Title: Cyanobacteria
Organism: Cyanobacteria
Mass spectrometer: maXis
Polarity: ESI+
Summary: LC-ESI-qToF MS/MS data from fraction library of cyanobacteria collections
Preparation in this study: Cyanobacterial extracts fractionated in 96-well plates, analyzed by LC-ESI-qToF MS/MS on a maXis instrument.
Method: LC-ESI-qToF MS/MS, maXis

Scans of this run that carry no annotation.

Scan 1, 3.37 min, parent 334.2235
332.2021 72
322.2401 81
315.2218 83
309.2123 72
305.1832 78
294.0981 100
256.0975 96
236.0655 71
224.0445 75
203.0056 80
191.1036 71
186.1103 81
181.0909 74
170.1040 78
164.1604 72
154.0149 77
147.0793 81
107.0848 81

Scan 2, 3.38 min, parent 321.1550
319.1103 12
287.1687 23
282.1735 18
281.1714 100
278.1690 10
269.1634 23
260.1954 10
257.1396 10
253.0249 9
235.1280 9
229.0994 9
224.1100 10
222.1101 10
209.0921 34
186.1564 10
184.9856 9
163.1144 9
123.0125 10

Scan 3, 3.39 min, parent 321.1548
319.1780 6
299.1823 11
298.6805 5
296.6738 5
287.1686 10
283.2042 6
282.1757 21
281.1728 100
279.1564 7
278.1642 22
273.2196 7
271.1575 19
236.1508 5
223.1102 6
209.0923 13
200.0843 5
157.1030 5
155.0453 5

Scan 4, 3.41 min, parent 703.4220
407.2607 12
406.2558 34
394.2443 6
393.2441 25
392.2907 6
392.2403 100
390.2188 5
336.1955 6
335.2063 5
334.2003 14
222.1073 8
166.0827 7

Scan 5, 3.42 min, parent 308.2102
306.1687 100
306.1270 27
275.2141 22
249.1409 55
241.1450 22
233.0305 31
226.1429 28
223.1861 25
179.1442 23
158.1070 26
158.0820 22
140.0781 26
139.0824 28
137.0594 30
130.0859 63
121.0673 24
109.1043 23
108.0740 21

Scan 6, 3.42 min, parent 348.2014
346.2674 7
346.1818 8
346.1490 7
338.1964 7
332.2095 7
331.2054 23
330.2028 100
309.9594 8
287.1956 8
277.2097 7
251.1545 7
227.1459 7
187.1782 7
176.9832 7
164.0291 10
163.1624 7
125.0601 7
105.0713 7

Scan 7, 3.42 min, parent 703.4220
686.3088 7
520.6705 5
408.2629 5
407.2617 8
406.2569 54
404.2354 7
393.2426 39
392.2415 100
390.2220 11
376.2096 8
335.2018 12
334.1939 24
322.2112 6
320.1882 7
242.1055 6
193.1174 7
175.0432 6
166.0854 7

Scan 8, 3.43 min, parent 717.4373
715.3111 6
714.3952 6
505.3277 7
436.2212 7
408.2568 7
407.2610 31
406.2542 100
404.2418 14
393.2408 7
392.2413 49
350.1934 5
348.2174 6
335.2077 7
334.1994 12
315.1367 5
256.1417 5
222.1153 9
166.0824 13

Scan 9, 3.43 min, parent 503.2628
501.2273 29
403.2416 24
364.2477 65
329.1601 23
306.1269 45
294.1318 25
255.1556 26
236.1324 34
229.1171 23
228.1425 22
222.1077 30
221.1490 75
198.1036 24
183.1176 24
156.1014 100
144.1013 41
142.0864 34
137.0686 25

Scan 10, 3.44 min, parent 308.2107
306.1702 100
289.1840 22
271.1778 26
270.1566 29
245.1249 25
236.0864 25
211.1099 23
193.1582 37
191.1330 23
189.0965 23
165.1633 79
142.0535 30
135.1237 22
131.0887 32
130.0866 84
116.0705 69
109.1010 24
95.0871 40

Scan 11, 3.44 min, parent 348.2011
346.2154 5
332.2044 6
331.2079 12
330.2023 100
300.1399 4
277.9488 5
263.0911 4
194.0834 7
142.0869 5
140.1134 5

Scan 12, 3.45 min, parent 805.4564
438.1930 11
437.2374 21
436.2302 41
435.2475 11
434.2905 24
423.2506 21
422.2428 35
420.2363 27
418.2218 28
407.2555 27
406.2561 100
393.2448 15
392.2403 56
376.2136 9
366.2585 12
322.1258 11
221.0991 18
164.0699 25
